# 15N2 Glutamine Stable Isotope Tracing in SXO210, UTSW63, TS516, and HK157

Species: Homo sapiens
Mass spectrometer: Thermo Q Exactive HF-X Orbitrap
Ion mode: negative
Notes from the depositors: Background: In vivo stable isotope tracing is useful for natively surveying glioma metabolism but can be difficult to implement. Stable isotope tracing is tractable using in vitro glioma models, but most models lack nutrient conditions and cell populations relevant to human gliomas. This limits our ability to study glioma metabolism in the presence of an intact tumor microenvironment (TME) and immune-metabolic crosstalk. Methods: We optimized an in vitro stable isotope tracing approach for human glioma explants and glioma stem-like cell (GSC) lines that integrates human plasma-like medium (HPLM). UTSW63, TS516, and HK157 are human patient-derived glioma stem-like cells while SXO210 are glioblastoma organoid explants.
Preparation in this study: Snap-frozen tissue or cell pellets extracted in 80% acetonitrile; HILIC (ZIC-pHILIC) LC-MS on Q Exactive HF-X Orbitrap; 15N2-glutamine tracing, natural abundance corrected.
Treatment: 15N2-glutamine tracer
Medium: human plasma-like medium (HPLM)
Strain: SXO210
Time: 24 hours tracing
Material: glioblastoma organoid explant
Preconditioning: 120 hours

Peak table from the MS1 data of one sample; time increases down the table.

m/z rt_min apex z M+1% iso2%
226.552 5.73 6.2e4 - - -
425.112 5.73 6.1e4 - - -
131.084 5.75 5.3e5 1 6 -
289.055 5.75 4.0e5 1 12 -
305.029 5.75 1.1e5 - - -
447.053 5.75 8.6e4 - - -
72.009 5.75 8.3e4 - - -
165.059 5.75 8.2e4 - - -
116.072 5.75 6.6e4 - - -
170.080 5.75 6.2e4 - - -
305.047 5.75 5.7e4 - - -
552.192 5.75 5.7e4 - - -
579.117 5.75 5.5e4 - - -
406.134 5.75 5.4e4 - - -
349.076 5.77 8.5e5 1 14 -
454.111 5.77 8.5e5 1 19 9
106.041 5.77 7.9e5 - - -
293.070 5.77 4.4e5 - - -
154.947 5.77 4.0e5 - - -
268.071 5.77 3.7e5 - - -
557.136 5.77 3.3e5 1 25 -
232.924 5.77 3.0e5 - - -
212.090 5.77 2.8e5 - - -
325.032 5.77 2.0e5 - - -
303.050 5.77 1.7e5 - - -
573.110 5.77 1.6e5 - - -
535.154 5.77 1.6e5 - - -
543.139 5.77 1.5e5 - - -
173.957 5.77 1.3e5 - - -
95.025 5.77 1.2e5 - - -
281.089 5.77 1.0e5 - - -
470.189 5.77 9.9e4 - - -
376.133 5.77 8.6e4 - - -
126.031 5.77 7.4e4 - - -
307.104 5.77 7.2e4 - - -
595.092 5.77 6.0e4 - - -
327.029 5.77 5.7e4 - - -
228.064 5.77 5.7e4 - - -
341.006 5.77 5.3e4 - - -
135.031 5.79 1.0e6 1 5 -
365.050 5.79 2.9e5 - - -
119.059 5.79 1.4e5 - - -
209.066 5.79 1.4e5 - - -
431.079 5.79 1.3e5 - - -
478.161 5.79 1.2e5 - - -
100.004 5.79 1.0e5 - - -
351.055 5.79 6.9e4 - - -
150.002 5.79 6.2e4 - - -
330.069 5.80 5.3e5 1 14 -
157.013 5.80 1.7e5 - - -
387.032 5.80 1.3e5 - - -
371.058 5.80 1.2e5 - - -
215.065 5.80 1.1e5 - - -
149.045 5.80 9.4e4 - - -
352.051 5.82 7.1e5 1 13 -
281.099 5.82 6.8e5 1 9 -
303.081 5.82 2.0e5 - - -
88.040 5.82 1.7e5 - - -
368.025 5.82 1.7e5 - - -
322.077 5.82 1.0e5 - - -
146.082 5.82 1.0e5 - - -
244.099 5.82 9.1e4 - - -
112.004 5.82 7.0e4 - - -
249.997 5.82 6.2e4 - - -
300.106 5.84 1.1e5 - - -
434.054 5.84 6.9e4 - - -
97.041 5.84 6.5e4 - - -
124.004 5.86 7.3e4 - - -
140.985 5.90 1.4e5 - - -
130.992 5.90 5.7e4 - - -
195.855 5.92 3.6e5 - - -
124.984 5.92 2.3e5 - - -
306.076 5.92 2.0e5 - - -
166.018 5.92 1.9e5 - - -
130.051 5.92 1.8e5 - - -
222.874 5.92 1.3e5 - - -
209.949 5.92 1.0e5 - - -
123.989 5.92 7.9e4 - - -
226.870 5.92 5.6e4 - - -
197.852 5.94 4.6e5 1 6 25
146.999 5.94 1.5e5 - - -
224.871 5.94 1.2e5 - - -
201.848 5.94 8.5e4 - - -
273.076 5.94 7.6e4 - - -
115.040 5.96 7.3e5 - - -
75.009 5.96 3.9e5 - - -
119.059 5.96 1.5e5 - - -
146.968 5.96 1.1e5 - - -
219.977 5.96 7.5e4 - - -
159.965 5.96 7.5e4 - - -
156.912 5.96 6.7e4 - - -
225.926 5.96 5.9e4 - - -
106.041 5.98 9.8e5 - - -
83.025 5.98 3.1e5 - - -
109.041 5.98 2.8e5 - - -
232.924 5.98 1.8e5 - - -
91.030 5.98 1.3e5 - - -
289.101 5.98 1.2e5 - - -
213.012 5.98 1.1e5 - - -
132.057 5.98 1.1e5 - - -
249.956 5.98 6.6e4 - - -
124.051 5.98 6.4e4 - - -
125.035 5.98 5.9e4 - - -
251.032 5.98 5.7e4 - - -
307.112 5.98 5.4e4 - - -
123.020 5.98 5.4e4 - - -
162.940 6.00 6.5e5 - - -
148.970 6.00 1.7e5 - - -
147.963 6.00 1.2e5 - - -
265.929 6.00 8.6e4 - - -
141.013 6.00 8.5e4 - - -
141.013 6.00 6.8e4 - - -
347.932 6.00 5.9e4 - - -
305.922 6.00 5.9e4 - - -
366.881 6.00 5.5e4 - - -
143.991 6.02 3.8e5 - - -
184.032 6.02 1.5e5 - - -
141.048 6.02 1.4e5 - - -
215.065 6.02 9.0e4 - - -
134.866 6.02 5.9e4 - - -
181.050 6.04 1.9e5 - - -
132.868 6.07 2.1e5 - - -
101.981 6.09 1.9e5 - - -
256.995 6.09 6.5e4 - - -
196.028 6.09 5.6e4 - - -
202.026 6.09 5.4e4 - - -
136.863 6.09 5.3e4 - - -
242.966 6.11 3.4e5 - - -
302.947 6.11 1.0e5 - - -
204.970 6.11 9.9e4 - - -
141.021 6.11 7.4e4 - - -
173.957 6.11 5.5e4 - - -
242.078 6.13 7.2e5 1 12 -
243.075 6.13 3.4e5 - - -
119.947 6.13 1.5e5 - - -
344.958 6.13 1.3e5 - - -
92.975 6.13 1.3e5 - - -
196.065 6.13 8.5e4 - - -
286.916 6.13 7.3e4 - - -
204.913 6.13 7.2e4 - - -
196.983 6.13 6.8e4 - - -
286.973 6.13 6.8e4 - - -
302.099 6.13 5.7e4 - - -
110.036 6.13 5.3e4 - - -
220.944 6.15 1.8e5 - - -
132.982 6.15 1.5e5 - - -
135.971 6.15 1.4e5 - - -
236.918 6.15 1.0e5 - - -
263.012 6.15 9.6e4 - - -
283.078 6.15 9.2e4 - - -
302.890 6.15 7.9e4 - - -
384.950 6.15 7.2e4 - - -
127.003 6.15 6.8e4 - - -
283.068 6.17 1.6e5 - - -
220.887 6.17 1.0e5 - - -
318.921 6.17 9.4e4 - - -
142.996 6.17 7.4e4 - - -
278.929 6.17 7.4e4 - - -
360.932 6.17 6.6e4 - - -
241.038 6.17 5.9e4 - - -
225.064 6.19 1.3e5 - - -
116.050 6.19 1.3e5 - - -
323.041 6.19 5.8e4 - - -
400.924 6.19 5.4e4 - - -
106.041 6.21 1.0e6 - - -
127.897 6.21 9.0e4 - - -
129.019 6.23 1.2e5 - - -
148.044 6.25 8.7e5 - - -
288.986 6.25 2.7e5 - - -
174.002 6.25 2.6e5 - - -
192.998 6.25 1.7e5 - - -
285.085 6.25 1.4e5 - - -
233.021 6.25 1.0e5 - - -
201.038 6.27 6.8e5 - - -
211.008 6.27 2.0e5 - - -
172.018 6.27 1.8e5 - - -
270.975 6.27 1.6e5 - - -
277.024 6.27 1.4e5 - - -
300.112 6.27 1.4e5 - - -
300.490 6.27 1.2e5 - - -
163.003 6.27 1.2e5 - - -
269.979 6.27 9.0e4 - - -
194.988 6.27 6.2e4 - - -
225.209 6.29 3.7e5 - - -
77.869 6.29 7.5e4 - - -
186.993 6.31 9.7e5 - - -
187.037 6.31 9.3e5 - - -
187.088 6.31 9.1e5 - - -
179.056 6.31 5.8e5 - - -
114.024 6.31 5.2e5 - - -
247.013 6.31 3.4e5 - - -
187.001 6.31 3.4e5 - - -
129.017 6.31 3.0e5 - - -
185.998 6.31 2.4e5 - - -
177.957 6.31 2.4e5 - - -
223.020 6.31 2.2e5 - - -
186.092 6.31 2.1e5 - - -
217.012 6.31 1.9e5 - - -
133.031 6.31 1.9e5 - - -
135.027 6.31 1.9e5 - - -
